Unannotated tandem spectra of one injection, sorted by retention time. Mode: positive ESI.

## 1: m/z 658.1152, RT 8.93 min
"89.0648","33"
"99.0851","28"
"115.0802","56"
"117.0952","100"
"133.0905","60"
"144.0820","25"
"157.1259","40"
"166.0933","32"
"175.1372","65"
"177.1161","26"
"233.1791","28"
"313.2024","41"
"389.2522","59"
"433.2734","26"
"447.2938","77"
"455.2809","33"
"505.3358","59"
"513.3193","28"
"539.2985","25"
"542.3385","24"
"563.3740","78"
"571.3563","39"
"597.3468","28"
"600.3923","23"
"621.4230","26"
"654.7595","57"
"655.0927","29"
"655.3934","46"
"655.4246","52"
"656.4371","22"

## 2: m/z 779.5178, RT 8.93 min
"87.0484","2"
"99.0852","4"
"103.0428","2"
"108.0905","1"
"115.0791","2"
"117.0957","7"
"157.1081","3"
"157.1272","3"
"175.1371","7"
"177.1201","1"
"186.1281","4"
"215.1480","2"
"233.1778","3"
"244.1694","2"
"313.2010","3"
"371.2441","1"
"375.1993","2"
"389.2506","4"
"431.2826","1"
"433.2439","3"
"433.2790","1"
"447.2960","5"
"491.2820","3"
"492.2864","2"
"505.3362","4"
"549.3260","2"
"563.3726","2"
"607.3666","2"
"621.4163","2"
"665.4067","3"
"679.4606","2"
"693.9934","2"
"723.4668","3"
"724.4543","1"
"737.5054","2"
"779.5171","100"

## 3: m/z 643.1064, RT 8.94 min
"87.0488","22"
"89.0652","43"
"99.0845","34"
"115.0782","25"
"117.0951","100"
"133.0895","75"
"157.1250","43"
"175.1366","61"
"177.1159","36"
"197.1181","20"
"233.1790","29"
"371.2399","21"
"389.2513","62"
"404.7515","19"
"437.2399","22"
"447.2904","73"
"449.2801","24"
"477.3096","20"
"491.3126","22"
"505.3346","39"
"549.3574","27"
"563.3784","56"
"593.3796","19"
"621.4185","23"
"625.3757","20"
"639.7368","28"
"640.0853","69"
"640.4178","93"
"640.7498","51"
"641.4265","27"

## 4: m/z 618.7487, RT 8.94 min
"99.0844","14"
"103.0430","15"
"115.0789","10"
"117.0961","37"
"157.1073","10"
"157.1254","18"
"175.1377","29"
"177.1154","14"
"233.1797","16"
"313.2008","14"
"331.2116","20"
"338.1869","10"
"363.1664","24"
"367.2054","13"
"389.2527","40"
"421.2116","18"
"447.2928","43"
"448.2967","12"
"483.2952","17"
"505.3315","21"
"506.3372","13"
"512.3110","11"
"541.3283","13"
"563.3671","16"
"595.3479","13"
"601.0809","10"
"615.4036","100"
"615.7372","87"
"616.0742","67"
"616.4077","51"
"616.7448","13"

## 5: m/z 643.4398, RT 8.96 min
"87.0493","22"
"89.0640","61"
"99.0856","34"
"115.0792","42"
"117.0951","100"
"133.0898","61"
"144.0828","27"
"157.1065","24"
"157.1272","33"
"175.1371","90"
"177.1160","40"
"233.1788","39"
"313.2021","38"
"371.2414","35"
"375.2360","38"
"389.2543","88"
"403.2456","22"
"404.2457","23"
"433.2595","26"
"437.2348","27"
"447.2921","76"
"491.3095","28"
"495.2742","26"
"505.3376","63"
"506.3367","27"
"553.3157","31"
"563.3792","59"
"564.3738","22"
"611.3688","30"
"621.4197","34"
"640.0804","26"
"640.4177","58"
"641.9390","29"

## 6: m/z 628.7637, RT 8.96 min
"87.0482","40"
"89.0635","23"
"99.0854","27"
"117.0955","100"
"133.0901","70"
"157.1250","37"
"175.1376","75"
"177.1160","37"
"233.1777","26"
"313.2054","29"
"331.2119","24"
"371.2421","30"
"389.2560","66"
"393.2106","21"
"447.2950","54"
"477.3033","23"
"505.3363","41"
"551.3429","23"
"563.3786","44"
"621.4163","23"
"625.4047","68"
"625.7466","74"
"626.0720","43"
"626.4198","66"
"626.6792","27"
"626.9210","21"

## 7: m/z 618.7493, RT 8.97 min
"89.0650","5"
"99.0846","7"
"103.0419","6"
"108.0919","7"
"115.0802","6"
"117.0957","20"
"133.0895","6"
"157.1099","6"
"175.1381","18"
"233.1784","9"
"313.2035","6"
"331.2186","6"
"363.1671","7"
"389.2571","10"
"421.2062","8"
"447.2874","14"
"449.2745","5"
"479.2480","8"
"503.3152","4"
"505.3368","16"
"506.3440","4"
"541.3303","6"
"563.3799","9"
"564.3814","4"
"595.3362","6"
"601.0687","5"
"615.4064","82"
"615.7423","100"
"616.0720","58"
"616.4053","28"
"616.7361","6"

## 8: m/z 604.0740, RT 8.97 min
"87.0469","25"
"99.0856","22"
"103.0436","28"
"115.0789","26"
"117.0949","49"
"157.1258","17"
"175.1357","39"
"233.1777","14"
"331.2115","30"
"371.2425","22"
"377.1793","19"
"389.2531","35"
"393.2097","13"
"403.2361","14"
"429.2797","17"
"435.2262","22"
"447.2967","32"
"448.2983","14"
"461.2784","22"
"487.3288","14"
"490.2947","23"
"493.2599","17"
"505.3394","39"
"519.3239","14"
"551.3060","13"
"563.3765","30"
"582.0535","15"
"586.3901","17"
"600.7323","83"
"601.0651","100"
"601.4003","63"
"601.7297","18"

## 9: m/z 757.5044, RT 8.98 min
"87.0486","2"
"99.0850","3"
"108.0898","2"
"115.0801","3"
"117.0589","2"
"117.0953","9"
"157.1074","4"
"157.1251","3"
"175.1365","8"
"186.1256","4"
"215.1474","1"
"233.1773","3"
"291.2175","2"
"313.2003","2"
"331.2138","2"
"371.2469","2"
"389.2156","2"
"389.2550","4"
"409.2670","2"
"438.2913","2"
"447.2924","6"
"496.3341","3"
"496.8352","1"
"505.3040","3"
"505.3339","5"
"525.3560","2"
"563.3412","4"
"563.3740","4"
"621.3874","3"
"621.4180","3"
"679.4457","3"
"711.9564","1"
"728.5040","1"
"737.4751","4"
"738.4767","2"
"757.5029","100"

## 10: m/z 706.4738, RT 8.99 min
"87.0479","8"
"89.0651","7"
"99.0855","17"
"115.0789","13"
"117.0950","26"
"131.0748","6"
"133.0907","27"
"157.1269","15"
"175.1368","31"
"177.1154","15"
"184.0768","8"
"233.1778","13"
"389.2542","11"
"393.2154","9"
"405.2429","8"
"421.2392","7"
"447.2937","9"
"521.3284","7"
"551.3328","6"
"563.3752","13"
"565.3546","8"
"625.3780","7"
"649.4351","11"
"654.4215","7"
"667.4279","8"
"670.4608","26"
"670.9572","20"
"695.4540","8"
"697.4292","8"
"702.7878","7"
"703.1165","8"
"703.4563","18"
"703.7975","18"
"704.1284","12"
"704.4598","11"
"706.4691","100"

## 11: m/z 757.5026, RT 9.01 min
"87.0486","2"
"99.0851","3"
"115.0787","3"
"117.0585","4"
"117.0954","9"
"157.1093","3"
"157.1264","3"
"175.1373","7"
"186.1273","4"
"215.1501","2"
"233.1790","3"
"291.2198","2"
"313.2018","3"
"331.2088","2"
"371.2438","2"
"389.2209","2"
"389.2537","6"
"409.2740","1"
"438.2838","2"
"447.2586","4"
"447.2966","6"
"467.3144","2"
"496.3334","2"
"496.8391","1"
"505.3331","5"
"506.3362","1"
"563.3770","5"
"564.3893","1"
"621.4078","3"
"622.3912","2"
"679.4589","4"
"680.4476","2"
"728.5006","2"
"737.4719","4"
"738.5026","1"
"757.5040","100"

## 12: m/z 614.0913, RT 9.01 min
"89.0649","16"
"99.0859","15"
"115.0792","16"
"117.0951","41"
"133.0907","28"
"144.0804","12"
"157.1260","17"
"175.1358","37"
"177.1163","15"
"233.1744","15"
"255.1585","12"
"313.2007","21"
"331.2111","16"
"355.0773","12"
"371.2433","19"
"389.2502","46"
"407.2268","18"
"418.2541","13"
"447.2961","47"
"465.2698","12"
"476.2977","12"
"505.3338","34"
"507.3230","12"
"523.3120","17"
"563.3763","31"
"581.3466","17"
"610.7344","28"
"611.0686","29"
"611.3900","100"
"611.8936","58"
"612.3948","23"

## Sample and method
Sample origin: Mus musculus
MS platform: impact
Infection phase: post
Extract: 50% methanol
Method: LC-MS C18 positive ESI, maXis Impact
Treatment: uninfected control
Time: day 24 post-infection
Health: healthy
Latitude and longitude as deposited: 32.84 N, 117.26 W
Material: feces
MassIVE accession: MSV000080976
